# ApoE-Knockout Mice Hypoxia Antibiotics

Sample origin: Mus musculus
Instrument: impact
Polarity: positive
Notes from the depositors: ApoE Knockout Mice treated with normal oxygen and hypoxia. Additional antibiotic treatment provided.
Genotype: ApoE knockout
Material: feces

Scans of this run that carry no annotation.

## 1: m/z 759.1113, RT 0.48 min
622.0283 10000
121.0643 2622
623.0282 1488
138.0932 685
541.0189 664
394.9678 450
344.0599 439
667.4896 428
624.0282 417
542.0375 407

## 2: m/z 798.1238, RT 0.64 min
160.0760 10000
622.0278 1749
161.0792 1600
177.1010 1058
204.0970 262
225.1211 243
365.2307 230
540.0093 230
103.0544 224
202.1048 224

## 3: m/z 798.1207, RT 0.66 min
160.0764 10000
161.0791 2179
622.0316 1842
177.1031 1295
212.1064 691
289.0837 393
194.0670 384
385.1983 384
539.9996 365
409.9601 355

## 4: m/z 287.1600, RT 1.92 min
209.1196 10000
287.1617 8813
145.0689 7964
119.0852 7881
130.0867 6694
131.0837 6694
85.0387 6611
84.0441 6270
187.1093 5425
251.1376 5425

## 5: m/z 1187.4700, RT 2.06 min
462.2664 10000
480.2769 7754
478.2613 5454
498.2863 5391
514.2815 3223
496.2718 2285
460.2512 2074
463.2698 1908
481.2804 1769
1029.5703 1501

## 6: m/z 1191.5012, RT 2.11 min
462.2672 10000
480.2776 7559
498.2874 6919
463.2703 3311
499.2891 1930
481.2800 1920
337.2513 1678
516.2971 1482
1013.5746 1418
1031.5894 1378

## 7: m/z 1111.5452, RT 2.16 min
462.2660 10000
480.2763 7056
498.2867 4153
463.2711 3125
481.2799 2490
337.2515 1986
499.2877 1281
187.1068 1244
516.2955 1129
464.2662 782

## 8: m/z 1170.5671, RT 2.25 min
591.3154 10000
592.3185 4858
593.3293 4221
343.1643 1403
464.2817 1356
480.2770 1331
462.2679 1052
466.2351 940
594.3345 781
465.2886 715

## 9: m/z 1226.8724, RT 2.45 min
373.2747 10000
355.2642 7192
374.2774 2209
391.2843 1603
356.2671 1537
817.5811 504
337.2526 448
392.2876 424
409.2941 346
375.2799 297

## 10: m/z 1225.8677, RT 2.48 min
373.2749 10000
355.2641 6802
374.2773 3247
391.2844 1833
356.2670 1450
337.2526 512
817.5788 415
392.2867 375
375.2794 314

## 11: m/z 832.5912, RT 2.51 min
389.2678 10000
407.2790 8462
353.2471 8164
371.2575 7354
429.2596 3777
390.2704 2776
408.2814 2455
354.2504 2045
424.3042 1749
372.2607 1675

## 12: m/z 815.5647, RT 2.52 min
355.2642 10000
373.2743 7622
371.2586 2766
391.2837 2312
356.2668 1541
353.2477 1511
389.2683 1169
337.2526 1148
374.2771 1100
407.2785 706

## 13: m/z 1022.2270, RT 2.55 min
373.2743 10000
355.2635 7070
391.2842 6074
374.2766 2137
392.2871 1676
356.2662 1670
337.2522 791
817.5785 355
375.2794 338
159.1167 320

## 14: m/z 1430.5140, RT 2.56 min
373.2728 10000
391.2832 9478
355.2622 4651
374.2778 2891
392.2866 2649
817.5764 2346
356.2656 1584
818.5822 1161
375.2790 533
337.2527 479

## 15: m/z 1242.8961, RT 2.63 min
373.2753 10000
426.3220 3569
374.2778 3040
817.5820 2920
818.5842 1418
391.2845 1072
355.2641 909
427.3246 787
799.5699 497
375.2809 327

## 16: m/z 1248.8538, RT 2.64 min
431.2771 10000
373.2739 8765
374.2775 6104
426.3210 3728
427.3241 3003
432.2802 2559
839.5621 2544
355.2630 2346
818.5820 2181
375.2804 1881

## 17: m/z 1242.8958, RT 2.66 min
373.2744 10000
426.3217 6943
355.2637 3884
817.5818 3445
374.2772 2330
427.3244 1859
818.5829 1410
391.2841 1305
356.2662 986
431.2759 702

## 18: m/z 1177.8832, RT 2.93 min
357.2788 10000
358.2823 2507
375.2890 2045
339.2684 723
376.2908 556
359.2861 345
243.2119 215

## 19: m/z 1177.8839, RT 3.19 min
357.2795 10000
358.2821 2396
375.2889 1782
785.5905 1531
786.5928 729
339.2684 477
376.2928 474
767.5786 329
359.2860 299
393.2992 261

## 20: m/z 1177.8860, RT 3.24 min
357.2804 10000
358.2833 5957
375.2900 3276
785.5920 2539
786.5948 1324
339.2688 1109
376.2926 757
359.2856 476
767.5800 397
357.9005 365

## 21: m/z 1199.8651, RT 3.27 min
413.2660 10000
415.2791 7329
414.2698 3972
433.2942 2172
416.2849 1829
807.5588 1643
184.0762 1171
494.3105 1115
104.1089 1057
806.5427 1043

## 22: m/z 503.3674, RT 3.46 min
503.3695 10000
241.1302 2338
170.0891 2313
501.3618 2073
184.0729 1566
485.3554 1277
501.3222 1252
315.1991 1229
357.2373 1229
93.0714 1205

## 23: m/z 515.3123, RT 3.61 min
459.2477 10000
104.1068 3521
313.2740 2920
146.9823 2881
460.2494 1259
478.3270 742
415.2229 511
184.0737 429
164.9906 410
86.0961 298

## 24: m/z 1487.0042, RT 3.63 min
496.3402 10000
991.6715 4929
992.6744 2920
497.3433 2598
184.0741 990
104.1073 886
993.6781 817
498.3463 485
478.3296 397
599.4374 312

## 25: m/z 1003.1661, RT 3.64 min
496.3398 10000
518.3209 6597
184.0742 3523
104.1069 3398
497.3428 3235
459.2488 2686
519.3245 2268
991.6708 1215
992.6727 745
460.2516 697

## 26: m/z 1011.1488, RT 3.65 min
518.3208 10000
104.1071 4097
459.2488 3577
519.3246 2076
460.2517 751
1011.1454 646
510.3539 500
496.3371 446
86.0970 286
184.0748 276

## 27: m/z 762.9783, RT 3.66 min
184.0740 10000
104.1077 2507
459.2483 1659
185.0781 1106
518.3209 1069
496.3452 451
762.9737 440
515.3102 424
124.9994 381
186.0775 368

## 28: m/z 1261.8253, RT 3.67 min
518.3205 10000
104.1075 8115
184.0742 5107
496.3390 4653
519.3267 3711
459.2449 3020
497.3401 2289
1014.6567 2013
520.3262 1748
1013.6498 1610

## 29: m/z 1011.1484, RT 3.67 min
518.3216 10000
459.2479 5293
104.1072 3582
519.3254 1879
496.3376 757
460.2527 721
184.0723 546
86.0971 351
520.3243 296
497.3461 263

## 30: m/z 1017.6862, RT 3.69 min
184.0741 10000
496.3394 4788
522.3558 3811
1017.6873 1324
497.3397 1218
523.3575 1141
104.1070 1041
185.0769 499
504.3462 494
518.3203 414

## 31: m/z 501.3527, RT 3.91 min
501.3553 10000
177.0895 776
184.0771 740
485.3706 552
187.1216 505
253.1315 493
185.0797 482
253.1917 470
299.2649 458
190.1725 446

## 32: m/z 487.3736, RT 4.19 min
487.3735 10000
126.0928 636
343.3134 617
413.2032 515
187.1146 505
341.2959 430
151.0345 421
342.3097 412
253.0712 402
195.1031 365

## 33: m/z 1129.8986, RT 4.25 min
359.2939 10000
360.2952 3630
341.2856 1781
163.1497 743
323.2691 657
149.1340 591
361.2999 576
263.1978 543
195.1381 510
205.1560 510

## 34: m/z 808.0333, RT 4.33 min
487.2785 10000
546.3516 9126
104.1069 5469
184.0749 3494
488.2828 3330
547.3563 3293
146.9831 1370
341.3104 968
105.1105 862
185.0783 744

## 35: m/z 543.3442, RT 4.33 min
487.2793 10000
104.1070 3381
146.9827 2881
341.3048 2384
488.2829 1267
86.0959 369
443.2530 333
342.3069 237
164.9949 225

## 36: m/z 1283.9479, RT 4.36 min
184.0736 10000
524.3696 3926
760.5840 2708
546.3549 1392
761.5812 1228
1283.9502 1203
525.3707 1174
104.1068 1142
758.5728 895
185.0778 813

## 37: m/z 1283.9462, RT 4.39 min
184.0739 10000
760.5836 2671
524.3699 2489
546.3494 1664
1283.9453 1448
761.5867 1054
104.1066 1028
525.3767 1028
185.0750 641
762.5933 622

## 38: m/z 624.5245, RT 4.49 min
622.0283 10000
540.0052 1997
323.2551 1155
477.9894 671
558.0157 627
393.9698 586
475.9923 385
455.9881 363
541.0071 317
413.9763 273

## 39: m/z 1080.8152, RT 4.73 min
782.5645 10000
783.5673 5591
599.5047 3115
146.9809 2458
723.4923 2087
724.4996 1465
781.5479 1465
780.5425 1448
784.5740 1364
577.5060 1094

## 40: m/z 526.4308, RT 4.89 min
184.0730 10000
133.0843 3501
104.1065 2717
185.0790 1810
125.0001 1710
524.3694 1549
177.1124 1348
327.2022 1227
341.3056 1107
184.0309 1066

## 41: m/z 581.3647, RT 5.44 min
581.3652 10000
509.3012 1260
341.2735 1080
120.0842 982
455.2362 982
578.5203 851
579.5116 835
184.8923 687
510.3128 687
219.0969 589

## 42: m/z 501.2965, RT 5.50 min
501.2976 10000
499.3745 406
216.1475 237
284.2526 237
195.0199 230
453.3175 230
483.2870 223
159.1208 217
201.0469 217
287.1709 217

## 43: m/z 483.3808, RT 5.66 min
483.3789 10000
321.2816 945
165.0923 726
184.0757 479
205.1513 479
454.3655 466
108.0565 452
192.9178 438
257.2290 438
341.1994 425

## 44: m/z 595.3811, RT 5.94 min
595.3805 10000
341.2656 728
528.3331 694
121.0943 626
133.1501 626
363.2548 575
469.2346 575
147.0697 541
147.1202 541
491.9566 541

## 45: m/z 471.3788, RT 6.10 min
471.3780 10000
240.2714 1451
97.1062 1055
469.3688 1029
156.0511 976
169.0269 818
204.1058 792
453.3742 792
135.0823 712

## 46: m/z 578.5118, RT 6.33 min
578.5124 10000
576.4886 3206
184.0744 2313
278.2899 1301
297.3049 964
218.1488 892
315.1589 844
109.1002 819
283.2764 795
292.3007 795

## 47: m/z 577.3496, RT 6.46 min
577.3497 10000
335.2086 555
183.1142 452
123.1254 442
184.0743 391
121.1019 380
165.1273 380
272.1022 370
575.5112 370
574.5185 360

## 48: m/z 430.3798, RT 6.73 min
165.0916 10000
164.0840 2937
430.3805 1647
166.0942 1051
205.1226 979
137.0961 834
177.0925 834
136.0874 720
163.1113 600
149.0961 513

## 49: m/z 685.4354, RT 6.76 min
685.4362 10000
184.0732 1553
553.3364 1172
236.2400 1062
95.0880 903
265.2486 856
609.4236 760
300.2833 745
441.2075 729
117.0943 713

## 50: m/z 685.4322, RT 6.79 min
685.4339 10000
184.0752 1100
282.2807 889
313.2763 762
609.3798 703
496.2670 559
497.2720 517
553.3363 406
225.0494 347
164.0125 322

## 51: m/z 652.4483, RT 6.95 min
218.1539 10000
435.3003 9521
436.3036 4053
219.1566 1646
650.2126 471
368.3965 463
437.3050 455
178.1236 438
282.2825 430
438.3099 397

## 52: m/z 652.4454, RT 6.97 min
218.1542 10000
435.2973 6465
436.3041 3755
219.1584 1908
164.9216 903
178.1228 903
499.3110 864
158.8269 803
650.4871 763
184.0763 743

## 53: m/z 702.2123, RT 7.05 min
355.0696 10000
359.0284 8135
299.0624 7153
223.0639 6025
184.0741 4529
225.0437 3911
356.0728 3589
429.0878 3232
357.0666 3118
341.0187 2693

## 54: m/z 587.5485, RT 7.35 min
587.5442 10000
585.5307 1138
558.0173 998
82.0583 818
299.3103 798
522.4726 679
275.1742 659
126.1378 638
454.4208 638
479.2009 638

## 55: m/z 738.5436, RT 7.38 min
738.5482 10000
184.0729 2294
146.9801 2095
447.2832 1372
736.5418 1097
704.4542 972
392.9012 948
233.1875 923
189.1087 898
219.1235 848

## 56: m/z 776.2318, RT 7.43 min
355.0705 10000
299.0637 8159
359.0299 5381
356.0724 4226
223.0634 3582
429.0872 3215
285.0091 2954
184.0718 2676
371.0984 2544
357.0659 2456

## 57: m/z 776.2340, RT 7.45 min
355.0710 10000
299.0620 6514
223.0656 5864
359.0285 5601
356.0735 5225
371.1042 3523
281.0522 3357
429.0907 3003
225.0422 2825
184.0747 2791
